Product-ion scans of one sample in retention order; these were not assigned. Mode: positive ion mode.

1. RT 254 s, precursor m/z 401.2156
401.218 100% / 399.184 61% / 198.105 47% / 243.100 47% / 190.177 42% / 151.041 40% / 363.117 40% / 109.058 37% / 325.205 37% / 364.085 37% / 328.097 35% / 357.165 35% / 236.061 34% / 131.041 33% / 393.251 33% / 157.089 32% / 315.021 32% / 327.138 32% / 385.139 32% / 245.146 31% / 284.141 30% / 195.096 28% / 399.325 27% / 381.215 26% / 385.217 25% / 195.160 24% / 251.241 24% / 384.268 24% / 289.101 18% / 271.116 15% / 399.674 13%

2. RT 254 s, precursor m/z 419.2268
401.214 100% / 402.212 88% / 213.115 71% / 227.130 59% / 231.121 50% / 245.141 49% / 297.712 46% / 228.132 45% / 383.218 45% / 153.056 44% / 157.086 38% / 167.073 38% / 416.199 38% / 119.050 37% / 152.046 36% / 232.126 36% / 115.088 35% / 294.261 35% / 175.107 34% / 386.135 34% / 237.175 34% / 182.083 33% / 417.280 33% / 239.092 31% / 388.219 31% / 76.024 30% / 233.168 30% / 186.112 30% / 277.139 30% / 384.202 29% / 286.131 28% / 220.898 27% / 417.255 27% / 261.163 26% / 281.113 26% / 403.227 26%

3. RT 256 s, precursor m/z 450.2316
433.210 100% / 447.290 33% / 236.078 24% / 127.073 19% / 434.211 18% / 450.237 18% / 173.078 15% / 166.100 14% / 155.073 13% / 181.032 13% / 111.043 13% / 227.093 13% / 323.169 12% / 311.168 12% / 258.831 12% / 127.055 11% / 366.180 11% / 318.140 11% / 373.202 11% / 213.125 11% / 206.095 10% / 435.223 10% / 443.269 10% / 167.068 10% / 418.716 10% / 433.336 10% / 217.101 10% / 233.128 10% / 347.151 10% / 423.237 10% / 431.255 9% / 432.264 9% / 211.145 9% / 400.889 9% / 349.004 9% / 149.015 8%

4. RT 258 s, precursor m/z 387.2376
387.236 100% / 227.126 25% / 307.196 25% / 106.952 23% / 221.105 23% / 385.264 23% / 314.191 22% / 215.126 22% / 385.191 22% / 142.987 21% / 330.187 21% / 235.071 20% / 369.130 20% / 212.127 20% / 309.201 20% / 138.072 19% / 195.166 19% / 269.114 19% / 367.228 19% / 240.192 18% / 351.216 18% / 277.129 18% / 200.132 17% / 135.076 17% / 194.125 17% / 262.120 16% / 140.077 15% / 199.058 15% / 352.258 14% / 340.139 13% / 351.246 10% / 370.225 8% / 251.219 7% / 285.313 5%

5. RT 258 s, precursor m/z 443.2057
441.209 100% / 383.184 42% / 407.202 31% / 411.692 31% / 257.086 31% / 249.176 30% / 259.152 30% / 403.131 30% / 109.062 29% / 131.084 29% / 221.131 29% / 425.253 29% / 295.156 28% / 326.163 28% / 139.037 27% / 327.120 27% / 400.176 26% / 271.103 25% / 411.821 25% / 183.094 25% / 187.161 25% / 313.102 25% / 331.157 25% / 342.749 25% / 376.161 25% / 394.147 23% / 440.195 23% / 355.200 23% / 427.185 23% / 441.273 22% / 427.218 21% / 398.851 18% / 403.179 17% / 416.227 17% / 424.909 17% / 398.219 15%

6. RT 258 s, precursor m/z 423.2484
421.249 100% / 365.195 81% / 221.744 80% / 107.080 78% / 315.176 70% / 95.050 68% / 325.172 65% / 245.130 64% / 195.096 58% / 239.092 58% / 343.885 58% / 376.215 58% / 385.185 58% / 404.663 57% / 228.093 55% / 140.943 54% / 261.116 53% / 329.215 53% / 362.029 53% / 369.184 53% / 375.174 53% / 287.199 51% / 235.169 50% / 347.215 49% / 367.049 49% / 137.096 47% / 396.093 47% / 191.111 46% / 227.126 46% / 363.178 45% / 387.225 45% / 420.226 45% / 105.069 42% / 153.125 42% / 217.116 42% / 341.957 42%

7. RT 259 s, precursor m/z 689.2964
689.296 100% / 687.332 21% / 301.097 20% / 664.237 20% / 672.614 20% / 682.358 19% / 216.925 18% / 577.666 18% / 589.228 18% / 143.125 17% / 593.366 17% / 400.120 17% / 584.306 16% / 127.050 15% / 535.269 15% / 657.544 15% / 210.152 15% / 529.158 15% / 159.075 14% / 669.186 14% / 124.051 14% / 450.050 14% / 344.114 14% / 378.252 14% / 249.943 13% / 414.175 13% / 526.058 13% / 601.256 13% / 375.212 13% / 686.300 13% / 613.262 12% / 369.126 12% / 561.250 12% / 634.303 12% / 367.141 12% / 465.206 12%

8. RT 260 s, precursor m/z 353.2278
353.230 100% / 351.213 26% / 238.879 8% / 265.259 7% / 350.698 6% / 301.218 6% / 321.161 6% / 335.183 6% / 351.173 6% / 155.109 6% / 249.905 5% / 311.287 5% / 249.182 5% / 228.993 5% / 291.192 5% / 351.093 5% / 137.020 5% / 204.054 5% / 289.192 5% / 293.172 5% / 308.282 5% / 327.743 5% / 338.246 5% / 259.777 5% / 302.231 5% / 295.159 5% / 302.865 5% / 337.175 5% / 327.923 5% / 93.045 4% / 87.879 4% / 129.050 4% / 240.914 4% / 342.053 4% / 291.121 4% / 332.212 4%

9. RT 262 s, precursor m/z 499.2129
499.217 100% / 497.212 30% / 327.217 27% / 497.242 27% / 497.364 26% / 177.114 25% / 273.112 24% / 435.987 24% / 436.104 24% / 461.706 24% / 496.283 24% / 462.716 22% / 249.116 20% / 225.082 20% / 283.158 20% / 209.100 19% / 380.256 19% / 219.070 19% / 233.089 19% / 234.125 19% / 309.203 19% / 323.076 19% / 465.258 18% / 118.034 18% / 321.347 18% / 393.207 18% / 478.709 18% / 219.176 17% / 360.142 17% / 141.063 17% / 437.247 17% / 461.304 16% / 483.258 16% / 271.099 16% / 410.231 16% / 436.162 16%

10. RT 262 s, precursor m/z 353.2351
351.212 100% / 323.158 94% / 138.866 82% / 237.194 82% / 176.148 77% / 201.051 76% / 351.171 76% / 190.070 75% / 329.197 75% / 149.091 70% / 161.055 68% / 271.155 68% / 333.210 66% / 338.239 66% / 240.102 62% / 260.126 61% / 210.123 56% / 257.064 56% / 342.675 56% / 227.072 54% / 228.069 54% / 336.240 54% / 213.908 52% / 225.097 51% / 307.231 48% / 245.084 46% / 317.133 46% / 334.217 39% / 350.221 38% / 283.159 34% / 335.182 32% / 302.799 28%

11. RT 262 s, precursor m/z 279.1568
261.182 100% / 279.157 54% / 109.075 36% / 219.088 36% / 277.179 35% / 263.217 33% / 262.191 31% / 249.214 27% / 261.151 24% / 173.129 19% / 237.114 11%

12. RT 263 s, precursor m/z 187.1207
187.122 100% / 172.067 25% / 163.114 22% / 185.079 22% / 95.079 18% / 131.002 17% / 107.121 16%

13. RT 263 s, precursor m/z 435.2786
433.194 100% / 291.138 78% / 155.074 75% / 433.255 75% / 278.164 74% / 404.099 74% / 263.169 69% / 293.220 69% / 429.161 68% / 147.044 66% / 380.268 66% / 203.176 65% / 411.740 63% / 233.080 60% / 432.264 60% / 373.237 56% / 171.124 54% / 81.052 53% / 377.211 53% / 432.396 53% / 368.950 51% / 124.934 50% / 275.118 50% / 414.236 47% / 433.247 46% / 293.002 41% / 331.222 41% / 418.223 41% / 265.135 40% / 233.110 35% / 93.031 28% / 363.197 22% / 180.122 18% / 419.356 18%

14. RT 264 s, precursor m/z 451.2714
449.236 100% / 197.148 50% / 277.168 48% / 261.110 43% / 165.085 42% / 413.240 42% / 377.950 41% / 448.750 41% / 273.099 40% / 434.260 36% / 307.168 35% / 333.152 35% / 259.100 33% / 318.037 33% / 266.079 33% / 139.049 32% / 276.060 32% / 281.169 32% / 245.140 31% / 332.270 31% / 349.198 31% / 449.308 31% / 230.090 30% / 298.674 30% / 393.215 30% / 409.027 30% / 253.223 29% / 137.911 28% / 413.268 28% / 433.899 28% / 323.219 28% / 351.187 28% / 431.366 27% / 440.704 24% / 391.216 23% / 423.208 22%

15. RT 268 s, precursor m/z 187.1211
187.119 100% / 171.100 47% / 162.008 43% / 116.955 42% / 95.097 41% / 161.087 33% / 169.119 32% / 172.096 18% / 111.075 6%

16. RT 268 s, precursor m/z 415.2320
415.236 100% / 300.124 51% / 280.192 38% / 95.050 37% / 301.149 36% / 413.268 36% / 395.274 34% / 371.144 31% / 227.129 31% / 302.148 31% / 412.205 30% / 296.100 29% / 325.093 29% / 202.111 29% / 372.100 28% / 413.208 28% / 99.044 27% / 285.104 27% / 241.198 26% / 251.200 26% / 370.144 26% / 355.117 25% / 322.189 24% / 341.188 24% / 229.152 24% / 357.202 24% / 155.045 23% / 239.129 23% / 251.904 23% / 358.120 23% / 243.162 22% / 386.119 22% / 97.063 21% / 123.044 20% / 240.127 20% / 413.171 17%

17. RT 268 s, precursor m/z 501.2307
501.227 100% / 272.119 10% / 461.159 9% / 460.052 9% / 485.303 9% / 149.091 9% / 499.267 9% / 191.067 8% / 261.129 8% / 287.148 8% / 227.138 8% / 332.157 8% / 221.857 8% / 176.061 7% / 444.267 7% / 262.198 7% / 361.234 7% / 229.791 7% / 277.080 7% / 313.158 7% / 384.822 7% / 429.211 7% / 261.098 7% / 130.065 6% / 233.098 6% / 321.208 6% / 417.145 6% / 442.009 6% / 481.273 6% / 482.335 6% / 295.098 5% / 498.265 5% / 293.162 5% / 485.237 5% / 303.149 5% / 313.243 5%

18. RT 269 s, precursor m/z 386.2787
386.281 100% / 115.032 44% / 219.100 41% / 250.072 36% / 373.402 36% / 268.207 35% / 319.175 35% / 166.041 34% / 275.161 34% / 383.200 34% / 211.137 31% / 238.219 31% / 136.089 30% / 282.235 30% / 321.094 30% / 325.201 28% / 167.066 27% / 182.096 27% / 295.241 27% / 287.054 24% / 342.230 24% / 363.239 24% / 233.119 22% / 183.091 21% / 340.263 21% / 341.189 21% / 371.283 21% / 326.207 18% / 138.112 17% / 383.243 17% / 321.832 15% / 383.683 15% / 87.961 13%

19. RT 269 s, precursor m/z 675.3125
675.308 100% / 270.844 37% / 587.018 36% / 631.379 30% / 634.373 28% / 434.186 27% / 477.178 27% / 416.975 27% / 475.297 27% / 272.106 26% / 547.267 26% / 407.206 26% / 471.206 26% / 672.398 25% / 292.070 24% / 171.105 23% / 633.376 23% / 440.387 22% / 520.286 22% / 185.052 21% / 440.124 21% / 493.188 21% / 541.759 21% / 295.166 21% / 505.261 21% / 239.135 20% / 411.220 20% / 603.337 20% / 221.247 20% / 379.244 20% / 481.793 20% / 187.063 19% / 234.071 19% / 445.103 19% / 532.299 19% / 392.107 18%

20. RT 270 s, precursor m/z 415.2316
415.228 100% / 413.269 61% / 235.172 34% / 265.158 33% / 321.318 32% / 245.165 31% / 101.079 28% / 275.713 27% / 338.986 27% / 172.112 25% / 190.125 25% / 204.080 25% / 397.212 24% / 132.047 24% / 189.124 23% / 220.100 23% / 253.160 23% / 188.985 22% / 263.082 22% / 268.174 22% / 396.248 22% / 176.048 22% / 209.080 21% / 324.193 21% / 201.049 20% / 207.253 20% / 305.169 20% / 354.270 20% / 413.209 20% / 324.021 20% / 301.218 19% / 227.133 19% / 349.205 19% / 397.168 19% / 181.045 18% / 260.168 18%

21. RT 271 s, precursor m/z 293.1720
293.175 100% / 291.155 46% / 259.155 45% / 235.133 44% / 139.007 35% / 283.179 33% / 217.127 33% / 183.110 31% / 130.117 30% / 151.078 30% / 179.063 30% / 96.083 28% / 166.089 28% / 123.043 28% / 157.116 27% / 180.130 26% / 247.166 26% / 165.131 25% / 269.061 25% / 291.247 25% / 135.053 24% / 223.247 24% / 291.193 24% / 191.075 24% / 291.131 24% / 184.102 22% / 202.998 22% / 250.160 22% / 275.171 21% / 198.029 21% / 219.103 20% / 247.123 20% / 277.182 20% / 159.078 19% / 154.070 16% / 208.887 16%

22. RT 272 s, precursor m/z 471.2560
471.259 100% / 147.083 49% / 143.091 41% / 437.210 39% / 456.269 39% / 418.089 38% / 113.070 36% / 352.235 35% / 148.050 34% / 375.254 34% / 452.235 30% / 451.216 28% / 216.846 26% / 447.065 26% / 403.151 24% / 469.282 24% / 373.233 23% / 205.084 22% / 303.228 21% / 469.253 21% / 373.737 18% / 137.131 14% / 431.287 12%

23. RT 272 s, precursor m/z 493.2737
491.253 100% / 195.110 56% / 233.107 54% / 229.155 52% / 491.443 50% / 179.103 45% / 293.166 41% / 418.162 40% / 125.099 38% / 251.125 36% / 472.260 36% / 212.072 35% / 272.162 35% / 463.306 35% / 152.972 34% / 265.106 34% / 351.164 33% / 455.267 33% / 233.146 31% / 437.256 31% / 281.160 30% / 335.186 30% / 477.373 30% / 335.153 29% / 491.293 28% / 222.127 28% / 236.159 28% / 411.288 28% / 445.195 28% / 384.198 27% / 403.275 27% / 273.108 25% / 431.242 24% / 487.353 24% / 235.013 22% / 158.962 20%

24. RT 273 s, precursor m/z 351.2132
351.214 100% / 349.201 22% / 177.066 14% / 109.064 12% / 101.061 12% / 249.163 12% / 293.135 12% / 331.193 12% / 236.146 11% / 294.230 11% / 333.683 11% / 110.068 11% / 150.145 11% / 332.292 11% / 336.298 11% / 183.097 10% / 245.074 10% / 309.198 10% / 213.957 9% / 180.053 9% / 335.138 9% / 349.253 8%

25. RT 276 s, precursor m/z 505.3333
505.334 100% / 351.172 12% / 503.423 11% / 483.463 11% / 254.136 10% / 449.670 10% / 245.130 9% / 345.155 9% / 280.103 9% / 301.156 9% / 346.429 9% / 381.441 8% / 449.345 8% / 503.245 8% / 273.168 8% / 416.150 8% / 164.115 8% / 250.167 8% / 503.790 8% / 307.164 7% / 375.929 7% / 417.162 7% / 470.178 7% / 277.142 7% / 297.231 7% / 179.218 7% / 196.799 7% / 278.267 7% / 489.252 7% / 443.215 6% / 453.239 6% / 502.321 6% / 235.129 6% / 187.843 6% / 191.023 6% / 279.207 6%

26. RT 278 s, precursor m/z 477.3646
250.175 100% / 135.079 34% / 344.165 29% / 252.271 28% / 444.259 28% / 451.135 26% / 132.091 24% / 267.158 24% / 435.946 24% / 474.252 24% / 268.954 23% / 416.231 23% / 251.180 22% / 143.184 22% / 299.104 22% / 172.080 20% / 197.137 20% / 475.259 20% / 419.233 19% / 461.256 19% / 251.128 18% / 338.082 18% / 449.775 18% / 249.148 17% / 410.276 17% / 314.703 16% / 320.071 15% / 341.122 15% / 417.263 15% / 475.294 15% / 193.128 15% / 349.358 15% / 422.262 15% / 474.308 13% / 298.262 13% / 409.232 13%

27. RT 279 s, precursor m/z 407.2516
407.255 100% / 121.035 29% / 405.214 29% / 289.101 26% / 400.267 26% / 318.030 25% / 364.218 25% / 177.132 24% / 125.101 22% / 355.230 22% / 291.196 20% / 117.091 19% / 387.242 19% / 227.123 18% / 250.204 18% / 137.022 17% / 404.715 17% / 165.982 16% / 292.093 15% / 345.233 15% / 360.165 15% / 359.225 14% / 292.018 14% / 390.245 13% / 373.183 13% / 143.957 12% / 293.183 12% / 297.201 12% / 372.230 12% / 404.980 11% / 404.271 9% / 110.066 9% / 345.196 8%

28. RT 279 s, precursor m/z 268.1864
229.220 100% / 223.144 96% / 111.113 92% / 266.186 92% / 132.945 90% / 180.232 90% / 266.209 81% / 98.982 75% / 251.200 75% / 222.100 73% / 153.091 69% / 122.883 67% / 247.235 67% / 221.158 65% / 252.198 60% / 266.251 60% / 266.157 48%

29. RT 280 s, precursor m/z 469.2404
469.238 100% / 467.242 30% / 109.054 27% / 362.829 22% / 282.118 21% / 445.762 21% / 195.094 19% / 305.173 19% / 337.222 17% / 346.177 17% / 387.153 17% / 271.171 17% / 467.312 17% / 243.115 17% / 284.161 16% / 303.114 16% / 323.183 16% / 105.069 16% / 381.122 16% / 397.275 16% / 347.422 15% / 241.152 14% / 454.286 14% / 385.189 14% / 150.103 13% / 230.154 13% / 467.269 13% / 259.091 12% / 274.254 11% / 457.112 11% / 221.155 11% / 411.204 11% / 182.857 9% / 325.147 8% / 424.232 8% / 346.810 8%

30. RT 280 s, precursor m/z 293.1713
291.188 100% / 291.157 71% / 236.128 44% / 251.197 43% / 105.067 39% / 167.099 38% / 277.212 35% / 166.038 34% / 235.120 34% / 255.229 33% / 275.195 33% / 291.132 30% / 277.149 28% / 233.186 28% / 163.115 26% / 218.193 26% / 233.113 24% / 245.177 22% / 179.106 20%

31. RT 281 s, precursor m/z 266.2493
266.247 100% / 154.028 13% / 166.089 13% / 94.073 12% / 111.044 12% / 152.068 12% / 223.056 11% / 229.116 11% / 106.061 10% / 107.072 10% / 264.235 10% / 165.088 9% / 225.154 9% / 220.176 9% / 233.144 9% / 234.221 9% / 123.066 8% / 207.096 8% / 226.108 8% / 205.193 7% / 264.180 7% / 172.114 7% / 133.060 7% / 163.143 7% / 264.121 5%

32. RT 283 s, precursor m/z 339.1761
339.178 100% / 145.043 36% / 146.044 36% / 105.069 34% / 220.097 34% / 253.109 34% / 293.278 33% / 238.200 32% / 301.218 31% / 320.057 29% / 337.114 29% / 121.026 29% / 321.165 29% / 291.260 27% / 262.211 26% / 295.217 26% / 305.186 25% / 337.211 25% / 116.042 24% / 270.156 23% / 274.277 23% / 301.184 23% / 151.107 22% / 161.138 22% / 241.804 21% / 290.877 21% / 169.993 16% / 337.160 14% / 281.096 13%

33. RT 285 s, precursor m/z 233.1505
233.152 100% / 231.134 27% / 225.160 26% / 209.947 24% / 231.221 24% / 200.130 23% / 215.167 23% / 169.018 19% / 196.966 19% / 191.125 18% / 195.071 18% / 120.844 17% / 187.025 15%

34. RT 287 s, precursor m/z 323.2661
323.265 100% / 262.213 83% / 321.193 26% / 263.225 22% / 264.224 22% / 113.976 17% / 182.080 17% / 189.124 16% / 245.109 15% / 161.133 14% / 159.862 14% / 295.152 14% / 123.066 14% / 138.142 14% / 280.223 14% / 243.867 13% / 167.091 12% / 183.097 12% / 307.185 12% / 274.244 11% / 266.274 11% / 228.905 11% / 235.074 11% / 241.223 11% / 285.265 11% / 303.229 11% / 308.184 11% / 198.974 10% / 288.861 10% / 321.290 10% / 141.813 10% / 236.208 10% / 314.156 10% / 212.240 9% / 312.989 9%

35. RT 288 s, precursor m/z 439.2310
439.227 100% / 223.151 26% / 371.190 25% / 235.120 24% / 436.283 23% / 147.039 22% / 215.085 21% / 357.191 21% / 423.261 21% / 437.224 20% / 436.236 20% / 375.147 19% / 260.711 19% / 337.098 19% / 348.183 19% / 392.205 19% / 225.073 18% / 263.033 17% / 277.189 16% / 290.151 16% / 386.323 16% / 416.881 16% / 253.144 15% / 423.314 15% / 204.136 15% / 128.019 13% / 181.085 13% / 231.118 12% / 437.264 12% / 346.292 10% / 369.191 10% / 403.255 10% / 199.165 7% / 283.152 7% / 199.137 6%

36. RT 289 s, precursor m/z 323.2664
323.268 100% / 262.213 49% / 264.227 18% / 283.263 16% / 321.654 15% / 143.092 14% / 219.262 13% / 287.118 12% / 213.099 12% / 261.947 12% / 135.053 12% / 263.217 11% / 321.201 10% / 174.993 10% / 314.163 9% / 252.040 9% / 264.993 9% / 209.109 9% / 305.166 9% / 321.287 9% / 295.840 8% / 265.217 7% / 263.143 7% / 283.055 7% / 288.986 5% / 321.244 5% / 309.258 4%

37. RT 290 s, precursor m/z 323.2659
323.267 100% / 262.214 81% / 263.217 41% / 221.786 24% / 278.207 20% / 223.095 18% / 285.293 18% / 301.671 18% / 321.287 17% / 115.071 17% / 202.091 17% / 109.067 17% / 252.063 16% / 144.890 15% / 307.248 15% / 314.135 15% / 320.759 15% / 321.108 15% / 321.204 15% / 207.156 14% / 279.204 14% / 264.220 14% / 235.982 14% / 305.173 14% / 164.176 13% / 192.128 13% / 239.237 13% / 80.886 12% / 287.216 12% / 205.122 11% / 279.118 11% / 319.338 11% / 211.143 9% / 215.854 9% / 259.937 9% / 321.179 9%

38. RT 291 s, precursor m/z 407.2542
407.253 100% / 251.131 32% / 389.267 31% / 149.127 28% / 405.221 28% / 348.856 27% / 160.132 24% / 257.016 23% / 376.181 23% / 268.162 22% / 355.275 22% / 387.165 22% / 105.052 21% / 135.084 21% / 270.982 21% / 405.188 20% / 405.252 20% / 219.135 19% / 341.167 19% / 264.126 18% / 215.126 17% / 217.151 17% / 287.233 17% / 307.182 16% / 304.127 15% / 371.214 15% / 373.287 14% / 391.264 13% / 247.126 11% / 190.188 10%

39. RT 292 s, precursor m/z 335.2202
335.218 100% / 313.151 52% / 333.205 48% / 218.073 42% / 293.207 42% / 309.664 36% / 159.033 33% / 127.109 32% / 92.091 31% / 266.843 31% / 201.167 30% / 290.110 29% / 149.018 28% / 210.940 27% / 223.163 27% / 232.907 27% / 301.785 27% / 147.040 26% / 297.139 25% / 267.146 24% / 233.138 23% / 316.280 23% / 319.046 23% / 333.283 23% / 316.205 18% / 215.775 13% / 317.874 13%

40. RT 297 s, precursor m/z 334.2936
334.294 100% / 298.279 19% / 317.293 16% / 316.285 16% / 135.114 7% / 327.733 7% / 76.931 6% / 120.064 6% / 280.279 6% / 280.254 6% / 318.284 6% / 118.088 6% / 158.110 6% / 207.205 6% / 258.972 6% / 316.350 6% / 332.121 6% / 167.153 6% / 165.193 6% / 96.085 5% / 225.226 5% / 273.826 5% / 320.228 5% / 332.299 5% / 299.291 5% / 115.075 5% / 235.275 5% / 206.956 5% / 300.280 4%

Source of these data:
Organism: Homo sapiens
Mass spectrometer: maXis
Preparation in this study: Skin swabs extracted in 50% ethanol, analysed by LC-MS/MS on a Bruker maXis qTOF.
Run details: material: facial skin swab; time: day 5
Data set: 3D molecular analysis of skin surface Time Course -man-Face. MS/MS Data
